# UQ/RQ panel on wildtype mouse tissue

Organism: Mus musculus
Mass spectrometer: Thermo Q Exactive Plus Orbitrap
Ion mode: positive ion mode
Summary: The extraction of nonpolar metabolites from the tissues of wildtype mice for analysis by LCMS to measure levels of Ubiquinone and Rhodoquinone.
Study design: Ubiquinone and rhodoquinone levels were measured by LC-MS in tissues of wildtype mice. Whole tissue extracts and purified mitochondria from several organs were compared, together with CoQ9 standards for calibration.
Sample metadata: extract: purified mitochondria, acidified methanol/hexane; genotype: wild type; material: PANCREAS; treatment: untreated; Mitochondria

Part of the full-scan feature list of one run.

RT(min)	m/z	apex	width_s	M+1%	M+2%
1.31	926.521	4.0e4	3	-	-
1.31	788.737	2.7e4	2	-	-
1.32	731.586	2.3e4	1	-	-
1.32	600.511	3.0e4	9	-	-
1.32	929.581	2.3e4	1	-	-
1.32	828.506	3.0e4	7	-	-
1.32	833.243	3.2e4	31	-	-
1.32	692.523	2.7e4	12	-	-
1.33	907.592	5.5e4	2	-	-
1.33	806.515	3.8e4	1	-	-
1.34	875.736	2.3e4	1	-	-
1.34	853.512	2.5e4	2	-	-
1.35	856.520	3.4e4	20	-	-
1.35	881.619	3.3e4	2	-	-
1.35	856.529	3.0e4	1	-	-
1.35	822.477	2.4e4	4	-	-
1.35	834.511	2.4e4	2	-	-
1.35	708.504	3.2e4	31	-	-
1.35	932.515	2.9e4	7	-	-
1.36	929.590	2.4e4	2	-	-
1.36	731.588	2.3e4	2	-	-
1.36	854.586	3.0e4	3	-	-
1.36	815.681	5.1e4	11	-	-
1.36	768.262	3.8e4	72	-	-
1.36	830.543	2.5e4	6	-	-
1.37	868.460	3.6e4	40	-	-
1.37	765.607	3.4e4	16	-	-
1.37	687.198	2.6e4	80	-	-
1.37	806.498	4.0e4	2	-	-
1.37	804.560	2.6e4	3	67	-
1.37	878.574	3.3e4	3	-	-
1.37	884.527	3.1e4	15	-	-
1.38	861.542	2.8e4	3	-	-
1.38	834.244	3.1e4	27	-	-
1.38	828.520	2.4e4	2	75	-
1.38	864.558	3.5e4	3	-	-
1.39	717.543	4.6e4	5	-	-
1.39	772.579	4.5e4	9	-	-
1.39	878.583	3.2e4	2	-	-
1.39	806.514	3.9e4	1	-	-
1.39	926.536	3.8e4	1	-	-
1.39	854.586	2.9e4	6	-	-
1.39	943.480	2.6e4	2	-	-
1.39	600.510	2.4e4	1	-	-
1.39	722.500	2.2e4	7	-	-
1.40	834.510	2.2e4	2	-	-
1.40	817.673	5.1e4	22	-	-
1.41	926.523	4.0e4	1	-	-
1.41	864.561	3.7e4	34	-	-
1.41	881.591	2.8e4	3	-	-
1.41	732.542	2.7e4	2	-	-
1.41	731.604	2.5e4	8	-	-
1.42	806.516	4.5e4	2	-	-
1.42	932.514	2.5e4	5	-	-
1.43	878.575	3.1e4	3	-	-
1.43	832.244	4.0e4	128	-	-
1.43	926.537	3.9e4	2	-	-
1.43	929.591	2.4e4	2	87	-
1.43	722.508	2.3e4	8	-	-
1.43	943.479	2.4e4	2	-	-
1.44	828.515	3.2e4	2	-	-
1.44	774.624	3.5e4	2	-	-
1.44	732.557	3.1e4	2	-	-
1.44	881.619	3.1e4	2	-	-
1.45	600.512	2.5e4	2	-	-
1.45	765.606	3.4e4	7	-	-
1.46	926.529	4.2e4	7	-	-
1.46	828.504	3.5e4	1	-	-
1.46	861.538	2.9e4	8	-	-
1.46	820.587	2.3e4	7	-	-
1.47	881.591	3.2e4	2	-	-
1.47	828.514	2.9e4	2	-	-
1.47	834.512	2.4e4	6	-	-
1.48	932.527	2.3e4	2	-	-
1.48	730.554	3.7e4	1	-	-
1.49	721.567	2.2e4	19	-	-
1.49	768.845	4.0e4	70	-	-
1.49	875.489	3.2e4	5	-	-
1.50	774.619	3.8e4	1	-	-
1.50	822.476	2.3e4	8	-	-
1.50	830.557	2.2e4	1	-	-
1.50	884.528	3.4e4	19	-	-
1.50	929.567	2.6e4	6	-	-
1.50	878.572	3.5e4	4	-	-
1.50	732.551	3.0e4	5	-	-
1.50	804.557	2.6e4	15	-	-
1.50	932.514	2.5e4	1	-	-
1.51	815.703	4.7e4	2	-	-
1.51	768.321	3.2e4	62	-	-
1.51	933.532	2.3e4	13	-	-
1.52	600.510	2.3e4	2	-	-
1.53	788.737	2.3e4	5	-	-
1.53	856.518	2.9e4	3	-	-
1.53	861.539	3.2e4	13	-	-
1.53	932.515	2.4e4	1	-	-
1.54	815.701	5.3e4	2	-	-
1.55	772.579	4.2e4	10	-	-
1.55	878.564	2.9e4	1	-	-
1.56	877.563	2.7e4	3	-	-
1.56	820.584	2.5e4	3	-	-
1.56	765.605	3.2e4	8	-	-
1.56	739.544	2.4e4	12	-	-
1.57	828.510	3.3e4	9	-	-
1.57	731.606	2.7e4	2	-	-
1.57	928.605	3.6e4	4	-	-
1.57	678.475	2.3e4	7	-	-
1.57	815.682	4.8e4	4	-	-
1.57	820.602	2.2e4	2	-	-
1.58	774.611	4.7e4	5	-	-
1.58	881.593	2.7e4	5	-	-
1.59	600.498	2.6e4	6	-	-
1.59	830.548	2.4e4	5	62	-
1.59	926.541	3.2e4	1	-	-
1.59	802.650	3.0e4	5	-	-
1.59	881.619	2.9e4	4	-	-
1.59	798.545	2.5e4	3	-	-
1.59	822.457	2.3e4	2	-	-
1.60	878.562	3.4e4	2	55	-
1.60	856.517	2.9e4	3	-	-
1.60	830.542	2.5e4	1	-	-
1.61	774.616	3.8e4	2	-	-
1.61	877.567	2.5e4	1	-	-
1.62	856.528	2.8e4	1	-	-
1.63	730.563	5.4e4	19	-	-
1.64	929.568	2.2e4	1	-	-
1.64	912.569	2.7e4	1	-	-
1.64	865.574	2.2e4	9	-	-
1.64	731.597	3.0e4	1	-	-
1.64	903.592	2.9e4	5	-	-
1.64	798.535	2.3e4	3	-	-
1.65	931.515	3.5e4	4	-	-
1.65	854.586	3.0e4	16	-	-
1.65	788.737	2.3e4	2	-	-
1.65	820.585	2.2e4	1	-	-
1.65	804.556	2.4e4	6	-	-
1.65	908.627	2.2e4	4	-	-
1.66	806.538	4.1e4	1	-	-
1.66	732.547	2.8e4	11	-	-
1.66	830.553	2.9e4	5	-	-
1.66	772.589	3.8e4	2	-	-
1.66	731.605	2.7e4	1	-	-
1.66	929.581	2.5e4	1	83	-
1.67	928.606	4.3e4	4	-	-
1.67	774.619	3.7e4	2	-	-
1.67	933.536	2.5e4	5	-	-
1.68	928.580	3.6e4	1	-	-
1.68	886.559	3.0e4	3	-	-
1.68	765.628	3.1e4	2	-	-
1.69	834.245	2.7e4	12	-	-
1.70	892.458	2.2e4	2	-	-
1.70	815.680	4.5e4	1	-	-
1.70	772.587	3.9e4	3	-	-
1.70	686.542	3.2e4	5	48	-
1.70	912.574	2.8e4	3	-	-
1.71	862.538	4.6e4	19	-	-
1.71	868.460	3.1e4	7	-	-
1.71	807.501	2.2e4	2	-	-
1.72	600.510	2.6e4	1	-	-
1.72	825.474	2.6e4	5	-	-
1.72	834.511	2.5e4	2	-	-
1.73	878.552	3.1e4	3	-	-
1.73	861.534	3.1e4	8	-	-
1.73	815.543	2.7e4	9	-	-
1.73	829.515	2.4e4	6	-	-
1.73	931.518	3.2e4	2	-	-
1.73	944.478	3.6e4	12	75	-
1.73	903.588	2.9e4	4	-	-
1.74	874.482	7.0e4	130	-	-
1.74	852.503	5.4e4	56	-	-
1.74	943.484	3.5e4	22	-	-
1.74	877.561	2.8e4	9	-	-
1.74	722.507	2.4e4	29	-	-
1.74	930.596	2.3e4	9	-	-
1.74	815.701	4.2e4	1	-	-
1.74	893.459	2.9e4	1	-	-
1.74	774.622	3.2e4	3	-	-
1.74	879.556	2.3e4	1	-	-
1.75	731.604	2.4e4	2	-	-
1.75	929.576	2.4e4	5	-	-
1.75	844.615	2.4e4	1	-	-
1.76	880.583	5.0e4	3	50	-
1.76	806.530	4.2e4	1	-	-
1.76	765.606	3.4e4	7	-	-
1.76	802.648	2.9e4	10	-	-
1.76	864.548	2.8e4	1	-	-
1.76	893.467	2.6e4	5	79	-
1.76	868.482	2.3e4	3	-	-
1.77	642.516	4.4e4	4	40	-
1.77	732.550	2.8e4	2	47	-
1.77	825.471	2.7e4	7	78	-
1.77	854.586	2.7e4	1	-	-
1.77	806.554	5.2e4	2	-	-
1.77	828.506	5.1e4	25	-	-
1.78	815.681	5.2e4	4	-	-
1.78	731.612	2.6e4	2	-	-
1.78	820.602	2.3e4	1	-	-
1.78	834.239	2.3e4	2	-	-
1.78	926.524	5.6e4	21	52	-
1.78	875.491	4.7e4	23	-	-
1.78	834.250	2.6e4	2	-	-
